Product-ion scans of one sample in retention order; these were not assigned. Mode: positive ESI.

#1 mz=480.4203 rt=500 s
High (over 30%): 480.420 | Mid (10 to 30%): 85.032 | Low (up to 10%): 69.073	83.090	86.037	95.090	97.107	109.107	135.121	139.115	144.108	147.123	255.169	267.169	283.198	319.307	339.262	421.351

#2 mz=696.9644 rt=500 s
High (over 30%): 309.288 | Mid (10 to 30%): 133.090	310.292 | Low (up to 10%): 89.063	171.143	177.116	184.083	227.207	265.261	311.298	481.273	693.442	693.945	694.098	694.434	694.766	694.944	695.443

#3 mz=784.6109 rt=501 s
High (over 30%): 184.079 | Mid (10 to 30%): 784.611 | Low (up to 10%): 125.003	133.090	185.082	186.083	309.289	310.292	781.496

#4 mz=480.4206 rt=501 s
High (over 30%): 85.032	480.420 | Mid (10 to 30%): 144.106 | Low (up to 10%): 60.086	81.074	83.089	97.106	109.105	111.085	111.120	121.106	135.123	149.136	221.196	269.183	297.212	319.305	337.215

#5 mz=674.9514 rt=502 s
High (over 30%): 227.206	309.290 | Mid (10 to 30%): 89.064	133.091	171.145	310.291	311.302	671.456	672.450 | Low (up to 10%): 121.109	177.116	199.101	265.262	283.275	287.159	297.287	393.220	671.927

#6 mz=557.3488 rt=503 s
High (over 30%): 557.349 | Mid (10 to 30%): 307.274 | Low (up to 10%): 89.062	95.089	123.122	133.089	171.143	263.247	283.275	308.276	309.289	349.198	375.215	435.249	554.334	554.393	554.842	555.346

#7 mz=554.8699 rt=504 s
High (over 30%): 307.273 | Mid (10 to 30%): 81.073	89.065	99.049	109.105	133.091	283.278	308.276	309.287 | Low (up to 10%): 95.092	149.136	161.138	171.144	175.153	184.076	245.238	263.245	552.373

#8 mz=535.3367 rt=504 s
High (over 30%): 535.335 | Mid (10 to 30%): 307.274 | Low (up to 10%): 81.073	89.061	99.048	109.103	133.091	255.237	263.250	283.272	308.277	309.287	337.218	391.207	532.328	532.827	533.328	533.370

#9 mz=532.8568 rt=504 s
High (over 30%): 307.275	308.277 | Mid (10 to 30%): 81.074	89.064	95.089	99.050	109.104	133.090	149.137	263.243	283.277	289.262	309.283	477.237	521.286 | Low (up to 10%): 135.118	264.272

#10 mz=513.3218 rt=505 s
High (over 30%): 513.320 | Mid (10 to 30%): 307.275 | Low (up to 10%): 89.061	95.088	109.103	111.046	133.092	186.086	204.082	260.117	308.278	385.295	385.797	394.296	478.340	510.314	510.812

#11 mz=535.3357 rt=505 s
High (over 30%): 535.334 | Mid (10 to 30%): 133.092	307.272 | Low (up to 10%): 81.075	89.058	95.087	283.267	308.278	532.327	533.364

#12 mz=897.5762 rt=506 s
High (over 30%): 171.144	227.208	897.572 | Mid (10 to 30%): 133.091	199.176	228.212	307.275 | Low (up to 10%): 89.064	172.147	177.118	311.305	437.250	481.278	569.338	894.563	895.072	895.572	896.073

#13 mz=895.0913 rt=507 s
High (over 30%): 171.144	227.208 | Mid (10 to 30%): 133.091	172.147	199.176	228.211	307.274	311.306 | Low (up to 10%): 89.062	127.117	177.119	287.158	308.278	331.190	437.252	481.281	525.305	569.336

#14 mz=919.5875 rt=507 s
High (over 30%): 171.144	227.208	915.598	916.600	919.585 | Mid (10 to 30%): 133.091	311.305	917.604 | Low (up to 10%): 89.064	172.148	177.117	199.176	228.213	312.309	481.280	525.304	569.331	917.102

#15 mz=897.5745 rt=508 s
High (over 30%): 171.144	227.209	897.571 | Mid (10 to 30%): 133.090	311.305 | Low (up to 10%): 89.063	172.147	177.118	199.175	228.213	307.274	312.310	437.253	525.306	569.334	894.564	895.073	895.575

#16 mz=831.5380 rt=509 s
High (over 30%): 171.144	227.208	828.545	831.529 | Mid (10 to 30%): 133.090	228.213	311.306	827.542	829.543 | Low (up to 10%): 89.063	172.147	177.119	184.080	199.176	481.281	525.308	829.027	830.023

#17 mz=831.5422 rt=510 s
High (over 30%): 171.144	227.208 | Mid (10 to 30%): 133.091	172.148	199.176	228.213	311.306	827.543	828.539	829.022	829.537 | Low (up to 10%): 89.063	177.119	184.080	312.310	437.250	525.307	830.026

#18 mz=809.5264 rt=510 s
High (over 30%): 171.144	227.209	809.516 | Mid (10 to 30%): 133.091	184.079	228.212	311.305 | Low (up to 10%): 89.064	172.147	177.120	199.177	312.310	481.280	525.309	806.508	807.005	807.508	808.010

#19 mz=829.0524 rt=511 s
High (over 30%): 171.144	227.209 | Mid (10 to 30%): 133.090	228.212	311.306	827.545 | Low (up to 10%): 89.063	172.148	177.119	183.180	184.080	199.176	287.160	307.274	312.308	437.251	481.278	525.308

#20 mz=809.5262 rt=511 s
High (over 30%): 171.144	227.209	809.517 | Mid (10 to 30%): 133.091	184.080	228.211	311.306 | Low (up to 10%): 89.063	172.148	177.119	199.177	307.274	312.309	481.279	806.508	807.010	807.512	808.013

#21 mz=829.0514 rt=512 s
High (over 30%): 171.144	227.209 | Mid (10 to 30%): 133.091	228.212	307.274	311.305 | Low (up to 10%): 89.063	172.147	177.118	184.080	199.177	308.278	312.309	481.277	525.308	569.335	826.621	827.544

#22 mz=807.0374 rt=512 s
High (over 30%): 171.144	227.209 | Mid (10 to 30%): 133.091	184.080	228.212	311.305 | Low (up to 10%): 89.063	127.116	172.147	177.118	199.176	287.159	307.275	312.311	331.188	437.253	481.277	525.309

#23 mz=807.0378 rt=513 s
High (over 30%): 171.144	227.209	311.305 | Mid (10 to 30%): 133.091	184.080	228.212	307.275 | Low (up to 10%): 89.064	127.117	172.147	177.119	199.177	287.159	312.309	331.187	437.252	481.278	525.308

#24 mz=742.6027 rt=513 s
High (over 30%): 184.080 | Mid (10 to 30%): 171.144	227.209 | Low (up to 10%): 89.064	125.004	133.091	172.147	177.119	185.083	199.176	228.212	311.306	502.348	603.557	604.562	740.470	740.970	742.602

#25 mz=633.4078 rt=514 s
High (over 30%): 283.274	633.406 | Mid (10 to 30%): 284.278	309.290	311.308 | Low (up to 10%): 89.063	111.049	133.090	171.145	177.119	227.211	267.276	312.308	437.250	481.273	630.404	631.421	631.462

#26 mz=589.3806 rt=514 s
High (over 30%): 283.274	589.379 | Mid (10 to 30%): 284.278 | Low (up to 10%): 89.064	111.048	133.092	155.077	199.180	239.247	285.282	311.307	347.180	391.210	435.236	481.280	523.292	586.372	586.871

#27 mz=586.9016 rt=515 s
High (over 30%): 283.275 | Mid (10 to 30%): 284.278 | Low (up to 10%): 87.049	89.063	99.048	111.048	133.091	155.074	177.118	239.247	285.286	311.306	419.239	435.239	437.255	479.264	523.298	567.317

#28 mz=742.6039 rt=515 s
High (over 30%): 184.081 | Mid (10 to 30%): 171.145	227.209 | Low (up to 10%): 89.064	125.005	133.091	172.148	177.120	185.084	199.176	228.213	311.307	312.310	603.559	604.560	740.469	740.970	742.604

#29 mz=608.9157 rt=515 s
High (over 30%): 283.274	309.291 | Mid (10 to 30%): 133.090	284.276	311.306 | Low (up to 10%): 95.090	99.046	171.145	177.117	199.178	310.297	312.311	437.260	481.280	525.309	605.392	606.713	607.060

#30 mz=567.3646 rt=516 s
High (over 30%): 283.274	567.364 | Low (up to 10%): 89.064	99.048	133.092	239.246	284.278	285.281	309.291	311.306	347.182	349.199	391.205	435.231	479.263	564.355	564.855	565.342

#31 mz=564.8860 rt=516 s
High (over 30%): 283.274 | Mid (10 to 30%): 284.277 | Low (up to 10%): 89.064	99.048	133.090	155.077	171.144	177.116	199.178	239.246	283.197	285.281	309.293	349.195	391.205	435.238	437.255	479.262

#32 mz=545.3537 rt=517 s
High (over 30%): 283.274	545.350 | Mid (10 to 30%): 284.277 | Low (up to 10%): 89.063	99.048	111.048	133.090	155.076	171.144	199.174	285.281	347.178	391.210	435.235	479.262	542.340	542.845	543.344

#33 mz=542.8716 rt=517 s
High (over 30%): 283.273 | Mid (10 to 30%): 284.277 | Low (up to 10%): 85.106	89.063	95.089	99.048	111.048	133.091	171.144	177.117	199.177	239.248	285.280	347.180	391.207	393.223	435.235	479.265

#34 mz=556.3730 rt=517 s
High (over 30%): 283.273	309.290 | Mid (10 to 30%): 89.063	133.091	284.279	310.294	311.306 | Low (up to 10%): 87.050	97.102	99.049	111.050	155.076	171.140	199.176	247.254	523.333	531.330	553.331

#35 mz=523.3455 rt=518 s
High (over 30%): 283.277	523.343 | Mid (10 to 30%): 284.281 | Low (up to 10%): 89.066	99.049	111.048	133.093	155.079	177.123	184.083	285.285	347.184	391.215	393.230	479.271	520.335	520.834	521.333

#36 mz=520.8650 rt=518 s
High (over 30%): 283.278 | Mid (10 to 30%): 284.281 | Low (up to 10%): 87.049	89.064	99.050	111.049	133.092	184.085	199.180	251.093	260.121	282.139	285.284	305.173	347.184	391.218	435.242	479.263

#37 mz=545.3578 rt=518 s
High (over 30%): 283.278	545.359 | Mid (10 to 30%): 284.282	309.297 | Low (up to 10%): 85.106	95.092	99.050	133.093	177.120	184.083	285.274	310.296	311.310	312.313	321.135	479.268	542.358	542.850

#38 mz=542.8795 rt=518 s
High (over 30%): 283.276 | Mid (10 to 30%): 284.283	309.295 | Low (up to 10%): 89.065	95.091	133.091	171.144	199.181	285.280	310.294	311.308	348.194	391.216	435.249	541.327

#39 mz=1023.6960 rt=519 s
High (over 30%): 1023.696 | Mid (10 to 30%): 283.277 | Low (up to 10%): 133.092	155.078	177.120	284.281	285.284	309.296	1019.739	1020.747	1021.691

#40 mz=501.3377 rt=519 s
High (over 30%): 283.282	501.337 | Mid (10 to 30%): 284.285	498.328 | Low (up to 10%): 85.110	89.066	99.050	109.109	111.051	133.094	216.098	238.112	251.097	277.111	282.138	347.191	498.829	499.332

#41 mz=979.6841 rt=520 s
High (over 30%): 979.684 | Mid (10 to 30%): 283.282 | Low (up to 10%): 133.094	155.081	177.125	284.285	285.287	309.300	975.734	976.736

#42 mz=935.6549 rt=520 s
High (over 30%): 935.655 | Low (up to 10%): 133.095	283.282	284.286	285.289	931.702	932.708

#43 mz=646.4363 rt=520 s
High (over 30%): 309.300	646.433 | Low (up to 10%): 89.067	133.095	171.149	227.215	310.303	311.313	312.321	393.236	435.250	437.264	479.278	481.292	523.304	525.319	643.426	643.925

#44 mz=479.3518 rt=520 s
High (over 30%): 283.282 | Mid (10 to 30%): 284.284	476.314	476.815 | Low (up to 10%): 89.065	111.051	161.079	194.083	204.094	216.097	233.086	251.096	260.125	277.114	285.287	304.152	348.187	477.314

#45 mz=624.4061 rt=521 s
High (over 30%): 309.293	622.057	624.405 | Low (up to 10%): 89.065	133.093	310.296	311.305	331.968	393.227	413.994	415.991	456.009	476.018	478.009	540.031	558.043	621.395	621.900

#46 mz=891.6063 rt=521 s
High (over 30%): 891.607 | Low (up to 10%): 133.093	283.276	284.280	285.282	627.562	628.569	887.656	888.656

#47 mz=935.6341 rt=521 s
High (over 30%): 935.634 | Mid (10 to 30%): 283.276 | Low (up to 10%): 89.063	133.093	177.120	227.211	284.280	285.284	309.293	310.294	931.677	932.679	933.613

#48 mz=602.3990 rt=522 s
High (over 30%): 309.293	602.391 | Low (up to 10%): 89.065	99.049	111.050	133.092	135.123	265.263	310.297	311.304	391.209	393.227	435.241	437.255	479.268	599.385	599.882	600.382

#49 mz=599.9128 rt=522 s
High (over 30%): 309.293 | Mid (10 to 30%): 310.296 | Low (up to 10%): 89.064	95.091	99.049	121.106	133.092	135.124	177.119	265.262	305.169	311.302	349.199	393.230	435.242	437.256	479.269	523.296

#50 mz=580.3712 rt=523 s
High (over 30%): 309.288	580.368 | Mid (10 to 30%): 310.291 | Low (up to 10%): 89.063	99.047	121.106	133.090	135.120	265.259	311.296	349.196	435.231	437.247	479.263	523.286	577.358	577.862	578.359

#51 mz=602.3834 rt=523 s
High (over 30%): 309.288	602.383 | Low (up to 10%): 89.063	133.090	135.122	177.118	265.261	310.291	311.297	349.194	391.207	393.222	435.232	437.250	479.260	599.374	599.876	600.373

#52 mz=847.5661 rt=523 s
High (over 30%): 847.566 | Low (up to 10%): 133.090	184.078	283.271	284.275	285.276	311.304

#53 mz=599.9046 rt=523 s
High (over 30%): 309.288 | Mid (10 to 30%): 310.293 | Low (up to 10%): 89.065	95.089	133.091	135.122	144.082	155.077	166.096	177.116	221.144	247.249	265.261	305.167	311.299	312.301	349.191	393.219

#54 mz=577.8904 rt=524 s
High (over 30%): 309.288 | Mid (10 to 30%): 310.292 | Low (up to 10%): 89.064	99.047	109.105	111.048	121.105	133.091	135.121	265.261	305.166	311.296	391.205	393.220	435.234	437.246	479.263	523.291

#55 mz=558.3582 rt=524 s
High (over 30%): 309.290	558.357 | Low (up to 10%): 89.063	95.089	97.106	99.047	109.105	121.105	133.089	135.122	265.262	310.293	311.297	435.235	477.248	555.350	555.849	556.353

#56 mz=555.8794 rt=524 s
High (over 30%): 309.290 | Mid (10 to 30%): 310.293 | Low (up to 10%): 89.064	99.048	109.106	111.047	121.106	133.090	135.121	155.077	177.118	247.250	265.262	305.167	311.299	349.197	391.206	435.231

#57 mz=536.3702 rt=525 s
High (over 30%): 309.289 | Mid (10 to 30%): 310.293 | Low (up to 10%): 87.048	89.063	95.088	99.048	109.104	111.049	121.105	133.090	135.121	155.077	265.260	311.296	391.209	533.335	533.836	534.340

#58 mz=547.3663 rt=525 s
High (over 30%): 309.290 | Mid (10 to 30%): 310.293 | Low (up to 10%): 87.049	89.064	95.090	97.106	99.048	121.106	133.090	135.122	177.118	247.251	311.300	349.192	391.208	393.225	521.277	545.349

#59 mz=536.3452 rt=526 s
High (over 30%): 309.290	536.344 | Mid (10 to 30%): 310.293 | Low (up to 10%): 89.064	95.089	109.106	121.105	133.091	135.122	265.260	303.151	305.165	311.297	347.181	391.207	533.337	533.834	534.337

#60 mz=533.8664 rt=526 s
High (over 30%): 309.290 | Mid (10 to 30%): 310.294 | Low (up to 10%): 83.089	89.063	95.090	97.106	109.105	121.106	133.092	135.123	177.121	247.253	265.263	391.209	435.237

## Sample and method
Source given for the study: food metagenome
Instrument: maXis
Extract: ethanol
Material: pork product
Method: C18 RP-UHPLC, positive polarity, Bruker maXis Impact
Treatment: cooked
Project: GFOP - Food - Plate5 meat
